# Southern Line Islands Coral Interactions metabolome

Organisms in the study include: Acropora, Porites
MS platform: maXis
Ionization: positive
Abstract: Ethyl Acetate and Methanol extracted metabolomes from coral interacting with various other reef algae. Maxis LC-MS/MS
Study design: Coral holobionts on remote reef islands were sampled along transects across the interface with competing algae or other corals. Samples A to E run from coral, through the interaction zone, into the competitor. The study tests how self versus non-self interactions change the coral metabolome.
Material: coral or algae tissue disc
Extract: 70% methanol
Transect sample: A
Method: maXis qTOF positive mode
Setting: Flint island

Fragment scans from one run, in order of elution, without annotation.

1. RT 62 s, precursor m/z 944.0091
ProductMz:
190.0486 209.0690 566.0838 695.5040 752.1780 806.8429 808.8454 926.2567 929.4516
RA:
5000 9999 9999 1316 4475 5524 5524 2367 2367

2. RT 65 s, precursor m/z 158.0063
ProductMz:
70.9925 83.9095 99.0451 101.1198 102.0526 106.9639 106.9926 115.9682 116.9726 117.9095 118.9057 124.9733 125.0067 128.0491 133.9847 134.9757 137.9820 142.9809
RA:
3271 4206 4580 4111 3457 9623 3645 5048 4580 1401 3178 4765 4206 3083 8691 9999 2617 1776

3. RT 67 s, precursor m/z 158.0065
ProductMz:
106.9626 106.9918 110.0049 110.9043 115.0056 115.9664 116.9820 124.9698 133.9784 134.9895 138.0544 138.0755 139.0078 142.9828 144.0844
RA:
6250 7123 5749 1624 3875 9999 3374 5872 7621 4748 4124 6121 3248 4124 5000

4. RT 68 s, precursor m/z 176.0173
ProductMz:
91.0790 94.0663 106.9926 115.9402 133.9255 134.9801 138.9482 138.9667 138.9913 140.1013 144.9720 146.9726 148.9554 156.9594 156.9756 157.9610 158.9695 166.9581
RA:
3659 3659 3820 3008 3496 4145 9999 3171 3901 3171 3496 3008 3820 9184 9672 3252 4389 3576

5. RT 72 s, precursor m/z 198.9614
ProductMz:
59.9331 105.9700 107.0010 120.9523 121.0530 122.9546 134.9410 138.9537 147.9662 156.9593 157.9561 170.9031 174.9786 175.9669 182.9817 195.9070
RA:
3361 2788 4179 2788 3115 5000 1885 5000 820 3525 2458 1147 9999 2541 2868 3361

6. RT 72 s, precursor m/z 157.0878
ProductMz:
98.9640 106.9619 116.9045 124.9706 129.0194 133.9786 134.9429 135.9416 142.9828 152.9536
RA:
2446 4680 5214 5746 5639 9999 4148 2766 2446 2873

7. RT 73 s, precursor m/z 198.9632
ProductMz:
96.9451 101.9503 106.9910 110.0072 116.9284 127.9525 138.9166 138.9540 139.9907 140.9537 146.9658 152.9440 154.0585 154.9541 156.9743 158.9585 158.9789 169.0817
RA:
3310 2702 2905 2837 3242 2837 2634 9999 3108 2905 2905 2500 2702 3581 5810 2771 3108 2973

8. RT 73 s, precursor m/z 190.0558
ProductMz:
116.9908 120.9591 122.9548 123.9610 139.0551 147.0478 152.9543 156.9599 176.9639
RA:
5043 2307 3247 2478 3930 2990 9999 3589 3418

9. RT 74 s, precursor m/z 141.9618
ProductMz:
97.9904 101.9503 118.9428
RA:
9999 9286 3808

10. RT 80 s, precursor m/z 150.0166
ProductMz:
105.0745 106.0622 116.9326 119.0816 134.9464
RA:
2148 2976 3388 1322 9999

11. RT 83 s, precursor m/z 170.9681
ProductMz:
104.9848 116.9337 124.9756 134.9441 135.9371 136.1251 140.9530 152.9552
RA:
5610 8671 5205 9999 3164 816 5610 4694

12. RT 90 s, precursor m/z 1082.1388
ProductMz:
144.0830 144.1492 145.0874 157.0821 161.1054 162.1106 193.0789 534.0981 810.7495 827.7768 830.2122 926.5062
RA:
7904 1318 1550 2868 9999 2946 2480 1008 465 2325 2868 2403

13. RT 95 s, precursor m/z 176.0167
ProductMz:
111.0155 116.9778 120.9370 122.9419 126.9614 132.0825 138.9514 139.1042 139.9599 154.9911 156.9645 157.9612 158.9659
RA:
5976 3152 4455 3479 870 652 9999 1522 3913 5107 9130 3913 2827

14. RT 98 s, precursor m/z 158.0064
ProductMz:
88.9549 102.0547 106.9640 106.9966 112.1150 115.0485 115.9704 117.0683 120.9503 124.9753 125.9901 133.9741 134.9411 134.9823 135.9766 138.0359 140.9554 154.9689
RA:
4525 4209 4314 9999 2946 3578 5471 5156 2841 8105 5156 3051 2104 6103 4735 1789 4419 3788

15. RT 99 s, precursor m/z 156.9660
ProductMz:
88.9567 106.9639 106.9938 107.9625 110.0884 112.0960 115.9692 116.9804 123.9608 124.9770 125.0045 126.9771 131.9979 133.9337 133.9812 136.9343 152.9522 155.0877
RA:
4489 3979 3571 5102 3877 3264 5815 5000 4794 9999 3366 5917 4897 3979 4694 4082 4387 6430

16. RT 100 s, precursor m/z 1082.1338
ProductMz:
144.0805 145.0680 145.0896 160.0379 161.0403 161.1095 394.1836 400.1491 576.0860 578.4435 726.0176 767.8702 806.8484 896.5864 943.9977 1004.2705
RA:
9999 1372 3283 2108 2500 5639 1030 1715 588 686 441 2500 1225 1471 1030 1715

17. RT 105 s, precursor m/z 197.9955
ProductMz:
106.9886 110.0989 118.9513 120.9501 120.9786 122.9436 128.9380 134.9422 136.9739 138.9540 139.1734 140.9600 145.9058 156.9658 174.9720 174.9901 176.9637 176.9848
RA:
3650 3650 2778 6430 2778 2937 2778 3174 2856 9999 2697 3571 2937 6508 3491 3413 3254 5000

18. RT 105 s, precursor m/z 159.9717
ProductMz:
98.9659 106.9948 108.9283 115.0590 116.9648 117.0684 126.9658 132.0779 134.9921 142.0647 143.0716 143.9817 144.0818 144.9817 145.0704 146.0886 158.1155 158.1337
RA:
4736 3508 3156 4123 2895 3420 4123 3859 4560 3859 9999 3684 9296 3508 3859 2456 2719 3332

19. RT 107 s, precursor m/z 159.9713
ProductMz:
89.9525 99.9962 106.9886 117.0695 119.0838 129.0646 132.0802 135.9695 142.0704 143.0785 143.9913 144.0812 145.0824 155.0580 158.1188
RA:
3684 2829 1842 3027 1974 2895 2040 1776 2895 2368 2500 9999 2171 2106 855

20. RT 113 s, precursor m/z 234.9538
ProductMz:
107.0770 115.9689 120.9521 122.9721 143.9457 146.9629 150.9172 150.9758 151.0443 154.1124 164.9633 168.9674 180.9196 191.9544 193.9061 198.9293 199.9327 208.9737
RA:
2561 4480 2639 3039 4560 2719 2959 3759 4079 3601 3359 2400 2719 3200 3200 9999 3120 3440

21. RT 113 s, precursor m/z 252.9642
ProductMz:
97.1016 122.9699 138.9678 151.0027 157.1864 164.9198 168.9260 173.9212 180.9169 181.9142 196.9248 196.9444 198.9290 199.9162 200.9446 216.9339 234.9466 235.9414
RA:
3000 3818 3000 3274 3364 3818 5634 3999 3364 3091 3818 4362 7997 3635 3818 7817 9999 6908

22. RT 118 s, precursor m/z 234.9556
ProductMz:
97.9530 112.9195 116.9327 118.9406 132.9548 143.9509 154.9318 156.8926 166.9406 171.0283 176.1445 184.9148 196.8808 198.9303 214.9521 216.9412 222.9355 234.9524
RA:
2568 3393 3210 4221 3486 3945 3669 3027 2751 3579 4221 2844 4677 4311 3579 2934 4770 9999

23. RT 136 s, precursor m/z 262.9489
ProductMz:
119.0947 134.0132 136.9217 168.9263 182.9172 183.9577 198.9309 200.9845 202.0978 203.9212 204.8630 229.0839 234.9521 241.9199 244.9413 245.9484 251.1918 254.9627
RA:
4362 4455 4636 3454 4819 3908 9999 4362 4272 4819 3091 3000 3091 3818 4362 3364 3274 5092

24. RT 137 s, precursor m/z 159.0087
ProductMz:
79.9269 106.9637 107.9625 116.9346 120.9414 133.9786 138.9492 140.9387 142.9852 143.9841
RA:
4221 5444 4887 4333 4665 9999 7001 5112 4555 5331

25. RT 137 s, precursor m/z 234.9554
ProductMz:
108.0204 126.9412 128.9470 132.9164 136.0692 136.9232 151.9779 161.9533 168.9220 186.9144 189.0784 198.9314 201.0916 201.9477 208.9251 216.9342 234.9547
RA:
1170 4680 5000 3298 4148 9999 3191 5639 5532 4043 3510 5956 2234 1383 3298 3935 3723

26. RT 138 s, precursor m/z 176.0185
ProductMz:
94.9001 97.9922 116.9735 119.0142 120.9503 122.9458 124.9444 131.9773 134.9386 134.9571 135.9462 138.9528 138.9821 139.9528 142.9542 142.9852 156.9621 158.9617
RA:
1952 3076 2248 2366 5858 1775 2425 2662 1952 1893 3313 9999 1834 2307 2603 2899 4912 4438

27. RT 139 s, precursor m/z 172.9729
ProductMz:
108.9969 111.0826 116.9339 116.9777 119.0207 124.9733 127.0847 132.9026 133.9279 134.9405 136.0298 136.9366 138.9501 146.0669 154.9860 155.0182 156.9613 170.9707
RA:
2075 2075 2075 1887 2029 2170 1887 2595 1839 3774 2783 2123 3159 3112 2595 2737 9999 2029

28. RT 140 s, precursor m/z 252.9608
ProductMz:
80.8906 134.9386 136.9272 149.0648 150.9588 156.0358 159.1163 159.9987 174.9624 198.9137 201.9420 216.9387 217.9356 218.9295 234.9492 235.9452 236.9521 240.9362
RA:
2990 3161 3247 2990 4357 3759 2563 3589 2649 7607 2734 9999 2990 2563 8119 3503 3930 3418

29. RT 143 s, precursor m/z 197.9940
ProductMz:
62.9690 97.9922 106.9907 116.9326 120.9619 125.0245 133.9187 138.9515 139.1793 140.9577 152.0442 156.9591 157.9643 158.9642 172.9962 174.9758 176.9765 192.9844
RA:
6386 3444 3696 3613 4033 4284 4201 9999 1512 3444 5292 6386 2856 6220 6552 7983 2942 3613

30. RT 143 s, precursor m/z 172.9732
ProductMz:
88.9549 90.9045 92.9041 116.9332 116.9562 120.9195 120.9537 133.9326 134.9421 136.9693 138.9564 140.0329 152.9487 152.9659 154.9578 156.9624 156.9838 160.9620
RA:
1349 2047 1488 3535 326 1860 2697 1534 4697 2279 3396 1534 512 2279 3069 9999 2883 2140

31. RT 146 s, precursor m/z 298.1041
ProductMz:
119.0339 136.0635 158.9058 160.9268 161.0202 179.9283 180.9683 198.1057 200.0940 215.0483 234.9135 244.8667 254.9057 255.1663 272.9189
RA:
3474 9999 3305 1440 1017 508 3728 2795 3899 3474 2457 3051 2966 2541 2795

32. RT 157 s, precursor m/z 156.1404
ProductMz:
107.9626 109.0760 115.9705 120.9437 133.9764 134.9411 136.9429
RA:
4148 3510 9999 4467 3298 4362 3510

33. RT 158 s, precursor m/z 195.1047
ProductMz:
116.9263 117.0597 118.9207 121.0248 124.9513 133.0107 134.9435 135.9395 136.9229 136.9718 138.9524 144.9221 154.9839 156.9634 170.9763 174.9784 178.0060 181.0836
RA:
4062 4270 3020 4480 3645 4375 3750 2917 4582 5000 9999 3332 4375 5624 4582 7914 5414 3332

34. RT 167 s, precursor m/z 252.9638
ProductMz:
97.0684 136.9203 158.9356 166.9582 167.9104 188.9744 198.9267 200.9062 200.9375 201.9279 201.9477 216.9436 217.9206 234.9520 235.9483 236.9369 236.9767 252.9645
RA:
3054 2824 2976 3664 2290 2442 3664 2442 4199 2367 3435 7328 2519 9999 2442 3054 3969 3740

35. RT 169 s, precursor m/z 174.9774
ProductMz:
88.9590 92.9008 106.9628 106.9949 119.0882 119.8910 133.9787 138.8532 138.9502 139.9482 142.9829 150.9640 153.9448 156.9634 157.9641 163.9631 166.9558 172.9675
RA:
2436 2132 2893 2893 2234 2284 2335 2588 9999 2335 2234 2639 2335 6801 2436 2588 2539 2588

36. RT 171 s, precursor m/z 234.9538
ProductMz:
104.9583 105.1194 106.9722 134.9387 138.9587 160.9115 172.9596 176.9029 180.9173 184.9660 198.9329 199.9320 212.9170 215.9451 216.9172 216.9433 218.9415 232.9620
RA:
3230 3437 4687 4270 4167 4270 4062 4062 5624 4582 4480 9999 3645 3542 4687 4270 3230 4270

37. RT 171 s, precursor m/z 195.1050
ProductMz:
88.9962 119.9672 120.9611 122.9503 136.9786 138.9589 140.9624 156.9608 159.0989 161.9559 168.9263 173.9610 174.9697 193.0179
RA:
4694 3061 2551 918 3877 4082 4082 5815 5205 4794 2959 4694 9999 2856

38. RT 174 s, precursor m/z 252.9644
ProductMz:
127.0333 133.9557 134.9504 140.9247 142.9949 144.0989 158.9258 170.9606 190.9030 198.9309 200.9427 209.9306 212.9229 214.9198 216.9440 217.9239 234.9528 236.9372
RA:
3171 2763 2927 2763 2683 3984 2846 2927 3820 6747 3820 3008 3088 3088 6586 3088 9999 3820

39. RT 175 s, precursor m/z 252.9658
ProductMz:
119.0817 125.9857 132.9510 162.9657 169.0015 179.0031 180.9174 198.9336 200.9254 216.8880 216.9215 216.9465 218.9372 219.9323 230.9949 234.9497 235.9456 236.9679
RA:
3088 2483 2147 3088 2416 2080 2214 6176 2685 2685 2685 9999 2416 2617 2080 3088 2751 2685

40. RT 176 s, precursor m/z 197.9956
ProductMz:
46.0190 107.1019 116.9753 122.9503 134.9388 138.9533 141.1397 152.9635 154.9564 154.9920 156.9615 157.1144 158.9592 159.0035 172.9754 174.9759 175.9670 176.9796
RA:
2500 2778 2221 2846 3056 2639 2014 2986 3403 2568 9999 1597 4931 2986 5068 7636 2291 8193

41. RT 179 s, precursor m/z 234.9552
ProductMz:
106.0767 130.0681 134.9385 136.9202 154.9314 155.0603 156.9720 160.1195 162.9348 184.9684 196.9361 197.9373 198.9363 203.9322 212.9399 214.9311 217.9352 234.9568
RA:
2514 2641 1949 1949 2201 2452 1887 1949 1887 1761 2705 2578 3208 3523 3396 2829 1698 9999

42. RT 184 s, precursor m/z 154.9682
ProductMz:
106.9680 115.9681 116.9303 133.9786 134.9409 141.0013
RA:
3701 5649 2402 9999 2597 325

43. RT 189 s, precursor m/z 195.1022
ProductMz:
111.9505 116.9346 127.1003 133.1045 136.9342 138.9524 140.9126 140.9622 148.9457 152.9559 154.0804 154.9810 156.9624 161.0325 162.9679 170.9186 174.9734 177.0535
RA:
3283 2313 2462 3581 3208 9999 2685 3059 2837 3208 2761 2536 6118 2986 2910 3059 2685 1567

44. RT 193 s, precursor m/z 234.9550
ProductMz:
106.9166 120.9612 122.9723 132.9532 134.9041 134.9434 136.9274 138.9657 148.9459 157.9287 158.9082 160.1349 180.9141 186.9717 190.9497 192.9543 198.9232 222.0773
RA:
8114 9999 8869 6224 6036 6979 9624 7359 6603 6603 7359 8114 6603 7926 9999 6791 6979 6036

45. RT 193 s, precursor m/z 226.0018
ProductMz:
100.9596 116.9735 120.9546 138.9629 139.9694 140.9778 145.0993 146.0117 148.9459 156.9721 160.9671 164.0548 166.9584 175.9670 176.9770 184.9822 190.9772 211.9597
RA:
4716 3020 4433 9999 7641 3962 3679 3396 4340 3867 3679 3962 3491 3774 3679 3962 3774 5473

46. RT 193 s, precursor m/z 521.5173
ProductMz:
119.9040 194.0451 198.9020 310.9618 322.8375 331.1185 341.2484 386.4769 390.2108 395.4770 403.7485 414.8210 446.8609 449.8404 452.8552 472.8720
RA:
8124 7499 8334 5000 9999 5000 5624 9164 5414 9789 3542 6039 5000 6874 8124 4582

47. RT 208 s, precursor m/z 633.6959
ProductMz:
126.1014 166.0507 198.0831 199.0787 242.0962 275.1292 291.1526 297.1877 450.0891 495.4323 507.1024 507.6000 518.2421 519.0626 525.7587 528.9810 555.1274 606.6231
RA:
9999 4826 3361 3447 3447 3535 3535 3620 3706 3535 4311 3361 3535 4397 3535 4397 6035 3535

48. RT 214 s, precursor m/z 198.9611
ProductMz:
106.9867 107.0052 116.9305 120.9525 121.9724 122.9497 134.9443 138.9509 139.9483 140.9621 142.0611 156.9621 156.9776 158.9710 170.0821 174.9777 174.9846 186.9310
RA:
1804 2268 1753 1753 2062 2165 2527 1753 1753 9999 2062 4072 4484 1907 2319 5361 4741 2062

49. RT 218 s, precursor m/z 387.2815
ProductMz:
107.0876 116.0712 169.0894 178.1162 179.1203 187.1025 191.0680 205.1340 206.1367 226.1653 247.0892 252.1360 287.1830 292.9385 317.1271 328.8951 336.2302 362.2505
RA:
3899 3645 3051 6611 2966 3645 3220 9999 4831 3134 3388 4321 3474 4152 2966 3305 3388 3134

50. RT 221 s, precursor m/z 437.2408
ProductMz:
94.0451 154.1028 196.1020 208.0515 215.1239 220.9781 251.1065 265.0585 296.0737 301.0740 310.8598 312.0400 319.1680 320.0397 322.9911 325.0295 328.8730 437.2348
RA:
948 1111 1301 1165 1165 1382 1003 1111 1084 1111 975 922 975 1626 1057 1057 1193 9999

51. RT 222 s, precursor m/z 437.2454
ProductMz:
120.0805 162.1281 178.0482 207.0594 243.1379 261.0880 284.9206 313.8356 341.3622 348.0208 349.1950 349.8581 350.9713 367.1685 367.4126 370.8885 414.8451 434.4317
RA:
7058 8823 7841 8623 8035 7447 7646 9999 7841 9605 7841 6276 7841 6858 7252 8623 7447 6276

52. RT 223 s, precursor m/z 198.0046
ProductMz:
79.0185 100.9378 106.9989 113.9431 120.9348 120.9528 122.9490 124.9555 138.9577 140.9547 154.9861 156.9582 157.9586 158.9723 168.0659 174.9733 176.9738 180.9467
RA:
2619 3586 3794 2551 2759 9999 3379 3034 3171 2619 2966 9999 2759 2690 3447 7997 2619 3242

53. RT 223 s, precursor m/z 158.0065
ProductMz:
65.0437 89.9487 92.0428 106.9969 108.0349 111.9632 112.1086 116.9325 116.9783 118.9187 133.9814 142.9852 143.0736 143.0947 143.9841 145.9155 155.0753 156.0845
RA:
6470 6618 5588 5737 9999 7207 7940 9414 7355 8677 6618 9414 7059 5881 7059 7499 6766 6177

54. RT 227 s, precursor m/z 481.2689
ProductMz:
104.9704 135.0913 242.1767 251.0560 266.9899 286.0201 287.1252 298.3726 304.8534 331.8175 342.8641 362.9929 380.8706 382.8580 403.1564 419.8379 419.8909 449.0678
RA:
5000 6174 6763 5586 5294 8087 5145 6174 4705 4411 4265 4705 4705 9999 4705 6174 7498 5294

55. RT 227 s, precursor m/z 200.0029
ProductMz:
117.9786 118.8753 120.9537 134.9399 137.0461 138.9500 139.9528 140.9605 153.0274 156.9654 160.9695 174.9749 174.9979 176.9663 181.9788 182.1050 188.0590 193.0067
RA:
2302 3740 4892 2949 2949 9999 2878 4819 2230 7480 2590 9423 4675 2805 3166 3237 2878 3022

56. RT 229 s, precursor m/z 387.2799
ProductMz:
129.0556 136.0809 178.1220 179.1285 201.9988 205.1320 209.1094 234.8554 248.9415 261.2489 265.9051 272.8365 274.8852 277.1104 291.9854 321.8834 340.8625 362.2503
RA:
2165 2120 5117 2074 2074 9999 2074 2027 2027 2489 2212 2350 2027 2027 2212 2212 2580 2027

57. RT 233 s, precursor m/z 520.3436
ProductMz:
109.0633 133.0907 177.1145 206.1324 234.1693 245.1186 300.0525 326.2001 330.9659 367.1453 388.9885 395.4804 396.8550 403.0564 420.8374 435.8554 444.7927 488.4001
RA:
6962 6606 7143 4643 6249 6249 8036 5180 7499 5356 4284 6786 5356 5712 9999 6249 4465 5712

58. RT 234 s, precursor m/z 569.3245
ProductMz:
185.1743 327.0563 343.0446 378.1874 382.8073 383.7854 397.0971 405.9947 407.0501 412.8044 457.2617 461.9467 485.8174 486.8400 521.1185 530.9556 561.2825 567.3058
RA:
9424 7496 6150 4421 7692 5000 4807 8457 9999 5000 6150 5770 6150 6536 6921 6346 5000 5000

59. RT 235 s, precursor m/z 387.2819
ProductMz:
90.9652 93.0441 105.0704 123.0318 141.0025 178.0375 178.1212 178.1597 188.9170 205.1302 206.1409 284.8869 289.9990 308.0938 308.9117 319.9008 332.8781 363.2355
RA:
880 1067 1306 1546 853 1440 4907 987 987 9999 3227 1733 933 1093 906 880 1040 1067

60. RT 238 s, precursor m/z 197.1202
ProductMz:
66.9158 107.0402 116.9304 120.9545 125.0936 134.9422 136.9437 138.9621 140.9625 148.9970 155.9490 156.9644 159.9889 174.9722 175.0047 175.9803 176.9797 192.9875
RA:
2827 2610 2827 5942 2391 2898 3696 4638 2391 2463 4348 9999 2680 3405 2610 3479 2610 6376

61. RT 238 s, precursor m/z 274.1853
ProductMz:
117.0574 158.0938 173.1220 184.1077 184.8361 185.1200 186.1236 198.1225 198.9076 200.1191 200.9535 211.9308 214.1210 216.9377 228.9424 230.8798 234.9524 270.1279
RA:
3503 4101 4528 3589 3589 9999 7436 3930 3930 3332 5043 3503 3332 5297 3332 3332 6323 3247

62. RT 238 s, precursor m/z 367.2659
ProductMz:
99.0453 110.0718 120.0937 126.9772 183.1404 185.1198 201.9394 205.0540 205.1295 207.1111 228.0699 244.7732 256.9018 259.0788 285.8892 310.9127 321.2054 338.9251
RA:
4189 3808 3903 3999 3713 9999 3808 3999 8568 4284 4284 4475 4379 4475 4189 3808 3903 4379

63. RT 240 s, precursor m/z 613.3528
ProductMz:
140.0329 213.0825 242.0592 252.1263 290.1754 300.8325 316.0751 325.0584 356.9288 423.0292 432.9646 444.0002 451.8772 458.2798 461.4595 489.2191 528.8668 566.6049
RA:
7028 4684 4684 7340 5000 5311 5153 5622 4842 6560 4684 5780 7966 4842 6402 9999 6091 6560

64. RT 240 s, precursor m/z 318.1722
ProductMz:
144.0726 152.0614 169.0272 174.9362 202.1034 205.1314 206.1583 207.1339 239.9550 241.9137 253.0373 253.1418 255.0898 275.0336 280.1169 284.9341 289.9246 297.0301
RA:
3056 3193 2500 3957 2917 9999 2846 2639 2778 3542 3750 2639 2846 2500 3403 2568 2778 2500

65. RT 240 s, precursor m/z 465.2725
ProductMz:
152.0737 158.0888 210.1410 212.1306 223.1433 227.1780 235.1116 253.0500 262.0988 314.3472 319.2357 321.8583 337.2532 340.8882 351.8706 352.8681 359.0149 465.2676
RA:
2030 2588 2030 2284 2234 2182 1980 2284 2741 2081 1980 1980 2081 2539 2284 2081 2436 9999

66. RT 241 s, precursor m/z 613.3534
ProductMz:
163.0724 169.1360 285.8994 313.9771 369.2197 370.2147 405.0455 413.0881 446.2933 446.8275 456.8072 484.8097 487.2185 502.1002 518.0752 550.3600 553.0761 611.2947
RA:
6670 6670 1429 7381 8576 8097 7861 7621 1191 7145 7381 9999 8097 2382 8097 7861 7861 2857

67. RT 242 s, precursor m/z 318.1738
ProductMz:
125.9923 147.0767 166.1237 177.0460 178.1190 205.1302 206.1229 222.9265 227.8927 242.9117 280.1437 285.1931 289.2373 291.2446 294.8220 295.9131 315.1843 316.2007
RA:
2295 2240 2186 3225 2514 9999 2240 1968 2622 2842 2240 2076 2186 2186 2186 2240 1913 3332

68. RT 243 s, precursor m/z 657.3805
ProductMz:
130.0634 159.0864 205.1309 228.1377 270.1180 287.1518 288.1517 297.1331 299.1178 315.1425 317.1483 379.6523 396.2103 416.2329 523.7621 567.7237 571.7855 624.2922
RA:
4568 5555 5307 4444 4568 5062 8514 7037 7037 8024 9999 4568 4937 4813 5680 5186 5186 4813

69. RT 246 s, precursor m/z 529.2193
ProductMz:
217.1487 277.1345 292.1451 306.1128 321.1235 322.1440 338.2182 357.1468 385.3233 395.1682 412.4448 425.8666 435.1372 452.1225 484.1866 484.5726 487.2005 498.9694
RA:
2275 2275 2514 2873 9999 2575 2335 2335 2634 2695 2575 2695 3474 2514 4011 2873 2575 2335

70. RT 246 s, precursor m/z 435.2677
ProductMz:
117.0940 159.0662 171.1530 187.1486 198.9861 288.0974 297.1295 297.8882 300.8911 306.8445 347.1154 365.1424 365.8578 369.3494 375.3790 403.2086 403.3844 433.2378
RA:
6893 7583 6378 6033 1723 8105 6549 9999 3274 6893 8272 5344 3619 9999 2585 4310 8961 5859

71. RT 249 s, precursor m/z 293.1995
ProductMz:
184.1183 193.1195 194.0879 198.1250 202.0778 202.1229 203.0324 211.1273 212.0974 213.0997 220.1265 226.0812 230.1059 232.1211 239.1086 248.1130 257.1215 270.1407
RA:
2944 5610 9057 2666 3166 3000 2500 2666 6664 4221 2778 3222 9999 2444 6889 5390 5722 2500

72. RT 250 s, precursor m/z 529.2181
ProductMz:
108.9491 136.0776 194.8748 263.1178 265.1362 269.9706 277.1367 292.1389 312.8948 321.1218 322.1265 338.1504 344.8200 413.2129 457.1893 461.1941 484.1860 485.1972
RA:
1020 1175 998 931 1042 909 1795 953 998 9999 1241 1529 975 909 931 931 1442 1752

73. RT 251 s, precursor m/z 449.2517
ProductMz:
113.0547 147.1248 159.0913 160.0643 209.1265 213.1347 240.0875 258.1071 263.1114 266.1386 267.1266 267.1494 275.0797 276.1205 285.1083 291.8661 292.9007 382.3520
RA:
3877 3877 3774 4897 4794 4184 3469 5000 5307 4082 3674 3469 3774 9999 5000 4284 5507 4387

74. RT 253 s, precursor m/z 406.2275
ProductMz:
117.0488 133.0840 204.9370 205.1337 206.0811 222.1098 224.1284 224.1552 225.1396 273.0764 315.8593 331.0423 338.0791 338.1779 341.3807 351.1951 375.8574 403.2246
RA:
4111 3777 4332 9999 3889 5000 3998 3889 4220 5664 5333 4220 4666 3889 3998 4111 5776 3998
